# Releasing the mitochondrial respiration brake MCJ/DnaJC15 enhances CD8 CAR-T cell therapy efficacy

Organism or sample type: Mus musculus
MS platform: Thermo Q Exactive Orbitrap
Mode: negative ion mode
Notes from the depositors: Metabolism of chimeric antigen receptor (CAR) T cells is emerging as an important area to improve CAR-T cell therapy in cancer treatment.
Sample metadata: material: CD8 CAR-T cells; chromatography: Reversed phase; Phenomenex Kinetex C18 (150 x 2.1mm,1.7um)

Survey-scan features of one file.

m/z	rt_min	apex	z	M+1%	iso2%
562.315	2.05	1.5e5	-	-	-
748.569	2.05	1.4e5	-	-	-
461.276	2.05	1.4e5	-	-	-
667.402	2.05	1.3e5	-	-	-
702.399	2.05	1.3e5	-	-	-
777.440	2.05	1.2e5	-	-	-
126.996	2.05	1.1e5	-	-	-
137.024	2.05	1.1e5	-	-	-
846.514	2.05	1.0e5	-	-	-
906.534	2.05	4.1e5	-	-	-
125.024	2.05	3.5e5	-	-	-
237.113	2.05	2.8e5	-	-	-
205.123	2.05	2.5e5	-	-	-
818.592	2.05	2.4e5	-	-	-
279.160	2.05	2.1e5	-	-	-
325.166	2.05	2.0e5	-	-	-
636.388	2.05	1.9e5	-	-	-
99.082	2.05	1.5e5	-	-	-
399.239	2.05	1.4e5	-	-	-
235.134	2.05	1.3e5	-	-	-
893.558	2.05	1.2e5	-	-	-
761.581	2.06	4.1e5	1	48	-
295.155	2.06	4.1e5	-	-	-
746.425	2.06	1.6e5	-	-	-
443.229	2.06	1.2e5	-	-	-
143.071	2.06	1.2e5	-	-	-
608.357	2.06	2.2e5	-	-	-
948.545	2.06	1.9e5	1	53	-
546.320	2.06	1.5e5	-	-	-
811.496	2.06	1.5e5	-	-	-
165.129	2.06	1.5e5	-	-	-
256.236	2.06	1.1e5	-	-	-
784.513	2.06	6.0e5	-	-	-
678.399	2.06	5.4e5	-	-	-
920.551	2.06	4.8e5	-	-	-
113.024	2.06	1.9e5	-	-	-
179.071	2.06	1.7e5	-	-	-
565.334	2.06	1.3e5	-	-	-
139.113	2.06	1.2e5	-	-	-
281.176	2.07	1.5e5	-	-	-
361.223	2.07	1.4e5	-	-	-
473.275	2.07	1.2e5	-	-	-
930.534	2.07	1.2e5	-	-	-
540.367	2.07	1.1e5	-	-	-
816.576	2.07	4.5e5	-	-	-
166.051	2.07	3.7e5	-	-	-
730.430	2.07	3.4e5	-	-	-
125.097	2.07	2.3e5	-	-	-
835.533	2.07	1.8e5	1	49	-
654.390	2.07	1.7e5	-	-	-
261.150	2.07	1.6e5	-	-	-
752.435	2.07	1.5e5	-	-	-
327.254	2.07	1.4e5	-	-	-
573.365	2.07	1.1e5	-	-	-
856.498	2.07	9.8e4	-	-	-
732.482	2.08	1.4e5	-	-	-
230.184	2.08	1.0e5	-	-	-
814.523	2.08	8.7e4	-	-	-
240.059	2.08	4.8e5	-	-	-
802.560	2.08	3.5e5	-	-	-
237.150	2.08	2.2e5	-	-	-
634.373	2.08	2.0e5	-	-	-
720.410	2.09	3.3e5	-	-	-
804.576	2.09	2.7e5	1	48	-
907.538	2.09	2.1e5	-	-	-
224.028	2.09	1.7e5	-	-	-
745.449	2.09	1.4e5	-	-	-
793.486	2.09	1.3e5	-	-	-
225.025	2.09	1.2e5	-	-	-
744.409	2.09	9.6e4	-	-	-
173.118	2.09	8.8e4	-	-	-
560.336	2.09	8.5e4	-	-	-
786.529	2.09	5.7e5	1	53	-
785.517	2.09	2.7e5	-	-	-
251.165	2.09	2.5e5	-	-	-
327.218	2.09	2.4e5	-	-	-
208.110	2.09	1.7e5	-	-	-
808.513	2.09	1.6e5	-	-	-
607.440	2.09	1.3e5	-	-	-
828.575	2.09	9.5e4	-	-	-
405.268	2.10	3.1e5	-	-	-
921.554	2.10	3.0e5	-	-	-
212.075	2.10	2.8e5	-	-	-
259.137	2.10	1.6e5	-	-	-
910.546	2.10	1.5e5	-	-	-
471.261	2.10	1.5e5	-	-	-
826.487	2.10	1.4e5	-	-	-
648.388	2.10	1.3e5	-	-	-
167.071	2.10	1.1e5	-	-	-
215.092	2.10	1.0e5	-	-	-
844.534	2.10	1.0e5	-	-	-
905.559	2.10	5.9e5	1	53	-
928.556	2.10	4.9e5	-	-	-
446.170	2.10	4.8e5	-	-	-
892.553	2.10	2.5e5	-	-	-
962.561	2.10	2.3e5	1	44	-
644.393	2.10	2.2e5	-	-	-
830.592	2.10	1.7e5	-	-	-
782.498	2.10	1.7e5	-	-	-
852.503	2.10	1.5e5	-	-	-
224.166	2.10	1.3e5	-	-	-
964.576	2.10	1.3e5	-	-	-
761.517	2.10	1.2e5	-	-	-
889.527	2.10	1.1e5	-	-	-
837.511	2.10	1.1e5	-	-	-
884.529	2.10	8.5e4	-	-	-
283.192	2.10	5.7e5	1	25	-
287.223	2.10	4.1e5	-	-	-
915.543	2.10	2.2e5	-	-	-
870.513	2.10	1.5e5	-	-	-
946.565	2.10	1.4e5	-	-	-
792.484	2.11	2.2e5	-	-	-
391.234	2.11	1.2e5	-	-	-
754.451	2.11	1.1e5	-	-	-
389.182	2.11	1.1e5	-	-	-
247.134	2.11	3.9e5	-	-	-
235.170	2.11	1.7e5	-	-	-
307.182	2.11	1.5e5	-	-	-
831.595	2.11	1.2e5	-	-	-
526.352	2.11	1.1e5	-	-	-
888.565	2.11	1.0e5	-	-	-
223.134	2.12	6.1e5	-	-	-
180.067	2.12	5.9e5	-	-	-
179.108	2.12	2.7e5	-	-	-
744.446	2.12	2.3e5	-	-	-
357.228	2.12	1.7e5	-	-	-
355.249	2.12	1.1e5	-	-	-
697.413	2.12	9.0e4	-	-	-
247.170	2.12	8.0e4	-	-	-
945.554	2.12	7.3e4	-	-	-
195.139	2.12	4.4e5	-	-	-
443.196	2.12	2.7e5	-	-	-
375.309	2.12	2.4e5	-	-	-
834.530	2.12	2.1e5	-	-	-
421.263	2.12	2.1e5	-	-	-
817.580	2.12	2.1e5	-	-	-
287.187	2.12	1.6e5	-	-	-
235.134	2.12	9.8e4	-	-	-
357.123	2.13	5.9e5	-	-	-
383.175	2.13	4.1e5	-	-	-
371.138	2.13	3.8e5	-	-	-
914.540	2.13	3.7e5	-	-	-
810.493	2.13	3.0e5	-	-	-
812.509	2.13	2.4e5	-	-	-
535.349	2.13	2.4e5	-	-	-
930.569	2.13	2.2e5	1	81	-
716.414	2.13	2.1e5	-	-	-
803.564	2.13	1.9e5	-	-	-
635.471	2.13	1.9e5	1	54	-
244.200	2.13	1.6e5	-	-	-
587.343	2.13	1.4e5	-	-	-
907.572	2.13	1.4e5	-	-	-
844.534	2.13	1.3e5	-	-	-
694.430	2.13	1.3e5	-	-	-
846.513	2.13	1.2e5	-	-	-
177.092	2.13	1.2e5	-	-	-
359.262	2.13	1.1e5	-	-	-
840.576	2.13	9.7e4	-	-	-
219.103	2.13	8.1e4	-	-	-
777.440	2.13	7.5e4	-	-	-
818.499	2.13	4.6e5	1	56	-
559.440	2.13	4.3e5	1	41	-
811.532	2.13	3.0e5	-	-	-
916.554	2.13	1.7e5	-	-	-
266.148	2.13	1.4e5	-	-	-
950.560	2.13	1.4e5	-	-	-
173.118	2.13	8.4e4	-	-	-
297.207	2.14	2.2e5	-	-	-
327.075	2.14	2.1e5	-	-	-
343.089	2.14	1.6e5	-	-	-
887.566	2.14	1.4e5	-	-	-
431.185	2.14	1.2e5	-	-	-
373.223	2.14	1.2e5	-	-	-
341.233	2.14	2.9e5	-	-	-
267.197	2.14	2.0e5	-	-	-
385.260	2.14	1.4e5	-	-	-
688.419	2.14	1.3e5	-	-	-
271.155	2.14	8.5e4	-	-	-
326.078	2.15	2.4e5	-	-	-
437.241	2.15	1.6e5	-	-	-
748.440	2.15	1.4e5	-	-	-
99.045	2.15	1.2e5	-	-	-
371.226	2.15	9.4e4	-	-	-
299.223	2.15	3.5e5	-	-	-
251.060	2.15	2.7e5	-	-	-
412.173	2.15	2.4e5	-	-	-
366.163	2.15	2.2e5	-	-	-
455.267	2.15	2.1e5	-	-	-
169.123	2.15	1.9e5	-	-	-
222.077	2.15	1.8e5	-	-	-
731.434	2.15	1.8e5	-	-	-
674.404	2.15	1.7e5	-	-	-
408.268	2.15	1.3e5	-	-	-
474.221	2.15	1.2e5	-	-	-
778.560	2.15	1.2e5	-	-	-
219.088	2.15	1.0e5	-	-	-
210.122	2.15	9.2e4	-	-	-
889.527	2.15	8.0e4	-	-	-
351.217	2.16	1.6e5	-	-	-
413.255	2.16	1.2e5	-	-	-
692.415	2.16	1.1e5	-	-	-
167.071	2.16	9.3e4	-	-	-
590.347	2.16	8.7e4	-	-	-
540.367	2.16	8.4e4	-	-	-
66.010	2.16	8.4e4	-	-	-
241.181	2.16	6.2e5	1	15	-
421.254	2.16	4.0e5	-	-	-
403.252	2.16	3.6e5	-	-	-
459.202	2.16	1.9e5	-	-	-
389.331	2.16	1.4e5	-	-	-
872.529	2.16	1.3e5	-	-	-
548.336	2.16	1.1e5	-	-	-
438.253	2.16	1.0e5	-	-	-
805.579	2.16	8.6e4	-	-	-
929.559	2.17	2.4e5	-	-	-
360.276	2.17	2.1e5	-	-	-
795.501	2.17	2.0e5	-	-	-
415.270	2.17	1.5e5	-	-	-
946.565	2.17	1.3e5	-	-	-
137.024	2.17	1.2e5	-	-	-
139.040	2.17	1.1e5	-	-	-
287.165	2.17	8.3e4	-	-	-
265.144	2.17	5.7e5	-	-	-
243.160	2.17	5.5e5	-	-	-
473.218	2.17	3.0e5	-	-	-
179.144	2.17	2.8e5	-	-	-
435.239	2.17	2.3e5	-	-	-
464.331	2.17	1.7e5	-	-	-
348.203	2.17	1.3e5	-	-	-
614.383	2.17	1.3e5	-	-	-
387.275	2.17	1.1e5	-	-	-
331.249	2.17	7.9e4	-	-	-
488.422	2.18	5.7e5	-	-	-
319.192	2.18	4.4e5	-	-	-
263.165	2.18	4.0e5	-	-	-
233.155	2.18	2.5e5	-	-	-
279.160	2.18	2.3e5	-	-	-
374.291	2.18	1.6e5	-	-	-
389.285	2.18	1.1e5	-	-	-
773.534	2.18	1.0e5	-	-	-
329.161	2.18	9.3e4	-	-	-
207.139	2.18	6.2e5	1	18	-
194.082	2.18	5.4e5	-	-	-
816.539	2.18	1.0e5	-	-	-
742.539	2.18	9.3e4	-	-	-
253.181	2.19	2.8e5	-	-	-
585.492	2.19	2.3e5	-	-	-
97.328	2.19	1.6e5	-	-	-
351.217	2.19	1.4e5	-	-	-
576.331	2.19	1.2e5	-	-	-
377.255	2.19	1.1e5	-	-	-
237.098	2.19	9.6e4	-	-	-
814.522	2.19	8.2e4	-	-	-
271.192	2.19	7.3e4	-	-	-
391.289	2.19	3.7e5	1	27	-
794.498	2.19	3.6e5	-	-	-
371.244	2.19	2.5e5	-	-	-
339.236	2.19	2.5e5	-	-	-
93.824	2.19	1.7e5	-	-	-
245.155	2.19	1.5e5	-	-	-
681.418	2.19	9.5e4	-	-	-
155.071	2.19	9.0e4	-	-	-
845.610	2.19	8.3e4	-	-	-
419.151	2.19	4.2e5	-	-	-
357.247	2.19	2.5e5	-	-	-
757.438	2.19	1.3e5	-	-	-
855.522	2.19	1.2e5	-	-	-
147.959	2.19	1.2e5	-	-	-
862.508	2.19	1.2e5	-	-	-
686.404	2.19	1.1e5	-	-	-
401.255	2.19	1.0e5	-	-	-
846.513	2.19	9.9e4	-	-	-
219.139	2.19	8.6e4	-	-	-
289.087	2.19	8.5e4	-	-	-
366.168	2.20	2.3e5	-	-	-
257.103	2.20	1.7e5	-	-	-
181.051	2.20	1.6e5	-	-	-
254.140	2.20	1.5e5	-	-	-
561.401	2.20	1.2e5	-	-	-
903.543	2.20	1.1e5	-	-	-
264.169	2.20	1.0e5	-	-	-
842.591	2.20	9.8e4	-	-	-
620.357	2.20	9.6e4	-	-	-
404.292	2.20	1.9e5	-	-	-
387.294	2.20	1.4e5	-	-	-
495.300	2.20	1.2e5	-	-	-
195.139	2.20	9.9e4	-	-	-
373.278	2.20	9.2e4	-	-	-
327.254	2.20	9.0e4	-	-	-
468.290	2.21	5.3e5	-	-	-
474.879	2.21	5.0e5	-	-	-
521.387	2.21	2.8e5	-	-	-
478.873	2.21	2.2e5	-	-	-
836.508	2.21	2.1e5	1	59	-
97.328	2.21	2.0e5	-	-	-
726.544	2.21	2.0e5	-	-	-
490.892	2.21	1.8e5	-	-	-
786.493	2.21	1.8e5	-	-	-
819.595	2.21	1.7e5	-	-	-
828.503	2.21	1.4e5	-	-	-
447.172	2.21	9.7e4	-	-	-
193.123	2.21	5.1e5	-	-	-
472.882	2.21	2.9e5	-	-	-
405.304	2.21	2.7e5	-	-	-
316.908	2.21	2.6e5	-	-	-
318.905	2.21	2.6e5	-	-	-
844.607	2.21	1.8e5	-	-	-
488.895	2.21	1.6e5	-	-	-
501.220	2.21	1.3e5	-	-	-
964.575	2.21	1.1e5	-	-	-
628.339	2.21	1.1e5	-	-	-
213.186	2.21	9.2e4	-	-	-
311.223	2.22	6.0e5	1	19	-
476.876	2.22	4.4e5	-	-	-
432.868	2.22	2.7e5	-	-	-
309.207	2.22	2.4e5	-	-	-
435.278	2.22	1.3e5	-	-	-
427.201	2.22	1.2e5	-	-	-
151.040	2.22	1.0e5	-	-	-
181.087	2.22	9.9e4	-	-	-
407.266	2.22	4.7e5	-	-	-
293.140	2.22	3.6e5	-	-	-
417.268	2.22	3.2e5	-	-	-
207.103	2.22	2.8e5	-	-	-
521.397	2.22	2.8e5	-	-	-
381.195	2.22	2.5e5	-	-	-
303.160	2.22	2.2e5	-	-	-
93.824	2.22	2.2e5	-	-	-
359.244	2.22	1.8e5	-	-	-
270.215	2.22	1.8e5	-	-	-
631.516	2.22	1.7e5	-	-	-
308.198	2.22	1.5e5	-	-	-
197.118	2.22	1.3e5	-	-	-
570.368	2.22	1.2e5	-	-	-
181.160	2.22	1.2e5	-	-	-
346.260	2.22	9.4e4	-	-	-
793.486	2.22	8.4e4	-	-	-
127.040	2.23	6.2e5	-	-	-
426.877	2.23	4.8e5	-	-	-
389.322	2.23	4.1e5	-	-	-
135.895	2.23	2.4e5	-	-	-
407.283	2.23	2.4e5	-	-	-
208.098	2.23	2.2e5	-	-	-
444.245	2.23	1.9e5	-	-	-
231.139	2.23	1.7e5	-	-	-
888.563	2.23	1.5e5	-	-	-
355.249	2.23	1.2e5	-	-	-
303.181	2.23	5.5e5	-	-	-
515.359	2.23	2.6e5	-	-	-
325.164	2.23	1.9e5	-	-	-
732.571	2.23	1.7e5	-	-	-
584.384	2.23	1.5e5	-	-	-
279.124	2.23	9.8e4	-	-	-
221.118	2.23	9.2e4	-	-	-
241.056	2.23	7.9e4	-	-	-
367.223	2.24	2.8e5	-	-	-
91.022	2.24	2.3e5	-	-	-
373.259	2.24	1.9e5	-	-	-
297.047	2.24	1.8e5	-	-	-
835.533	2.24	1.3e5	-	-	-
141.019	2.24	1.2e5	-	-	-
412.171	2.24	4.3e5	-	-	-
449.255	2.24	3.1e5	-	-	-
597.368	2.24	2.6e5	-	-	-
419.283	2.24	2.2e5	-	-	-
307.200	2.24	1.6e5	-	-	-
421.299	2.24	1.6e5	-	-	-
99.045	2.24	1.3e5	-	-	-
666.451	2.24	1.2e5	-	-	-
132.900	2.24	1.1e5	-	-	-
699.516	2.24	1.0e5	-	-	-
65.386	2.24	8.2e4	-	-	-
641.358	2.24	8.1e4	-	-	-
451.291	2.24	5.5e5	-	-	-
65.275	2.24	2.5e5	-	-	-
413.166	2.24	2.5e5	-	-	-
343.267	2.24	2.2e5	-	-	-
421.148	2.24	2.0e5	-	-	-
348.203	2.24	1.7e5	-	-	-
768.483	2.24	1.3e5	-	-	-
597.021	2.24	1.2e5	-	-	-
241.108	2.24	1.0e5	-	-	-
611.402	2.25	2.2e5	-	-	-
259.180	2.25	1.9e5	-	-	-
347.262	2.25	1.2e5	-	-	-
810.529	2.25	5.4e5	-	-	-
183.139	2.25	2.6e5	-	-	-
665.449	2.25	2.3e5	-	-	-
623.347	2.25	2.3e5	-	-	-
314.078	2.25	2.3e5	-	-	-
315.076	2.25	1.7e5	-	-	-
389.335	2.25	1.4e5	-	-	-
327.218	2.25	1.2e5	-	-	-
601.450	2.25	1.1e5	-	-	-
590.472	2.25	1.1e5	-	-	-
808.513	2.25	1.1e5	-	-	-
109.030	2.25	1.1e5	-	-	-
339.179	2.25	8.3e4	-	-	-
836.544	2.25	8.0e4	-	-	-
375.309	2.26	4.4e5	-	-	-
